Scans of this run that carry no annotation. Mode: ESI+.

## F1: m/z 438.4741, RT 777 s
moz <- c(422.3386, 418.3885, 369.1544, 358.2534, 271.2823, 263.1650, 239.1339, 214.2192, 214.1364, 205.1600, 186.1884, 167.1025, 165.0505, 163.1053)
intensity <- c(29, 36, 31, 28, 31, 29, 38, 51, 32, 32, 100, 29, 31, 30)

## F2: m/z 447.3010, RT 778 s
moz <- c(445.3352, 445.2842, 445.2013, 399.2477, 389.3018, 389.2598, 389.1969, 387.2900, 333.1669, 253.1019, 235.1324, 139.1178, 123.0388, 109.0647)
intensity <- c(97, 100, 53, 59, 87, 55, 85, 66, 58, 59, 53, 52, 63, 90)

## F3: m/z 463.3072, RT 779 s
moz <- c(461.4048, 461.3662, 461.3163, 461.2791, 460.2640, 447.2906, 443.3483, 401.3049, 375.2900, 314.3142, 263.0935, 259.1217, 186.0883, 158.9641)
intensity <- c(25, 27, 30, 100, 30, 25, 31, 45, 26, 25, 24, 30, 24, 24)

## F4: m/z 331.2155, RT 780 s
moz <- c(329.1899, 328.8253, 303.1208, 254.0590, 243.1359, 240.2675, 230.1795, 215.1217, 205.1256, 205.0828, 171.1061, 163.1509, 143.0729, 91.0572)
intensity <- c(100, 29, 34, 33, 40, 37, 27, 23, 46, 47, 37, 51, 38, 35)

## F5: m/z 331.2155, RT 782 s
moz <- c(329.1866, 279.1337, 275.1477, 273.1474, 271.1478, 205.1200, 200.1986, 193.0874, 163.0315, 154.1248, 151.1178, 137.0970, 123.0401, 119.0853)
intensity <- c(82, 94, 72, 78, 64, 60, 64, 62, 74, 60, 100, 66, 60, 70)

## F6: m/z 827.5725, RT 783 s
moz <- c(825.6677, 823.5381, 761.5826, 760.5785, 759.5728, 430.9102, 420.8875, 362.9316, 355.0684, 352.8974, 319.1869, 319.1581, 226.9540, 221.0856)
intensity <- c(34, 24, 31, 43, 100, 27, 36, 32, 26, 34, 36, 38, 24, 24)

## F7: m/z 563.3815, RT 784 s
moz <- c(563.3745, 561.4552, 561.4174, 561.3359, 560.3436, 407.2478, 391.2103, 388.7420, 387.2500, 362.9348, 254.2828, 226.9511, 216.9209, 158.9639)
intensity <- c(85, 22, 14, 24, 17, 17, 12, 12, 11, 17, 12, 100, 11, 41)

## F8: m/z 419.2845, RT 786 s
moz <- c(417.3368, 417.3036, 417.2499, 372.2421, 331.1805, 322.2104, 309.1377, 265.1083, 233.1145, 226.9565, 219.0535, 193.0810, 151.0293, 132.0771)
intensity <- c(51, 69, 100, 53, 64, 58, 57, 54, 54, 53, 54, 63, 51, 49)

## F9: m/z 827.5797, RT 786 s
moz <- c(825.7197, 761.5915, 760.5810, 759.5705, 643.4942, 498.9024, 488.8708, 430.9173, 420.8864, 355.0690, 352.8987, 321.1794, 321.1273, 226.9515)
intensity <- c(42, 35, 50, 75, 26, 32, 40, 25, 74, 49, 30, 34, 41, 100)

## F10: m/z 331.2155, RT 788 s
moz <- c(331.2111, 329.1935, 302.6739, 274.1086, 273.1472, 266.3091, 263.7494, 256.2145, 240.2675, 180.1044, 173.1245, 149.1253, 147.1196, 95.0524)
intensity <- c(100, 26, 22, 19, 16, 10, 11, 19, 63, 29, 36, 24, 27, 40)

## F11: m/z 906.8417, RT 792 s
moz <- c(840.1649, 801.8724, 770.8572, 769.6160, 702.8633, 635.8789, 634.8798, 566.8895, 498.8973, 430.9154, 362.9286, 321.2402, 308.2154, 226.9502)
intensity <- c(13, 13, 45, 14, 100, 21, 89, 47, 29, 52, 36, 15, 13, 54)

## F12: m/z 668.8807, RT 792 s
moz <- c(634.8801, 498.8910, 431.9309, 430.9210, 389.2837, 371.1187, 369.1735, 365.2604, 362.9236, 309.2820, 242.9254, 226.9536, 158.9634, 123.0357)
intensity <- c(59, 74, 32, 84, 36, 32, 33, 32, 76, 34, 48, 100, 46, 32)

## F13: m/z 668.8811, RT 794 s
moz <- c(666.5149, 665.4932, 663.4087, 382.1617, 362.9323, 294.9368, 290.7645, 267.1382, 242.9279, 230.1556, 226.9527, 215.1394, 173.1640, 148.0095)
intensity <- c(45, 53, 29, 29, 60, 30, 35, 43, 44, 37, 100, 35, 29, 30)

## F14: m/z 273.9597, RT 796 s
moz <- c(223.0841, 218.8910, 214.9157, 204.9327, 191.9353, 176.9326, 170.9271, 158.9270, 143.9022, 140.9183, 130.9313, 129.0456, 127.9064, 96.9320)
intensity <- c(34, 63, 55, 32, 37, 54, 37, 100, 38, 79, 36, 32, 32, 49)

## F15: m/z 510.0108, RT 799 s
moz <- c(463.2532, 462.7912, 460.8708, 443.1124, 425.2938, 415.8069, 411.9805, 403.3367, 304.8871, 281.1697, 216.9911, 214.9203, 171.0671, 143.1229)
intensity <- c(76, 89, 76, 86, 69, 89, 71, 81, 82, 90, 81, 74, 71, 100)

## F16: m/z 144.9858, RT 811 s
moz <- c(134.9474, 133.9551, 131.9611, 123.9670, 122.0169, 121.9700, 108.1023, 105.9513, 104.0127, 103.9566, 102.0155)
intensity <- c(18, 30, 53, 40, 42, 32, 9, 30, 100, 20, 30)

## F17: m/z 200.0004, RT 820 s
moz <- c(176.9768, 174.9720, 158.9680, 156.9723, 141.9726, 140.9592, 139.9499, 138.9534, 133.8282, 124.9436, 122.9498, 120.9541, 106.9897, 96.9948)
intensity <- c(33, 71, 54, 72, 35, 42, 39, 62, 43, 43, 32, 100, 36, 37)

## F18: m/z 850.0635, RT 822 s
moz <- c(809.0034, 808.0499, 807.9867, 806.7030, 804.7539, 775.7283, 738.7130, 705.6711, 692.3004, 646.6746, 636.1347, 609.7386, 603.6646, 355.0692)
intensity <- c(68, 30, 100, 28, 32, 37, 24, 22, 26, 27, 21, 24, 25, 21)

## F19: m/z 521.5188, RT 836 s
moz <- c(516.5060, 508.0013, 498.9994, 498.4971, 489.9781, 489.4937, 482.3074, 480.4745, 473.8141, 451.4902, 437.9242, 395.4835, 368.4126, 165.0938)
intensity <- c(33, 55, 38, 100, 40, 33, 32, 71, 44, 51, 39, 37, 38, 31)

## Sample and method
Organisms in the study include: Acropora, Porites
Acquired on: maXis
Setting: Starbuck island
Method: maXis qTOF positive mode
Transect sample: B
Material: coral or algae tissue disc
Extract: 70% methanol
Data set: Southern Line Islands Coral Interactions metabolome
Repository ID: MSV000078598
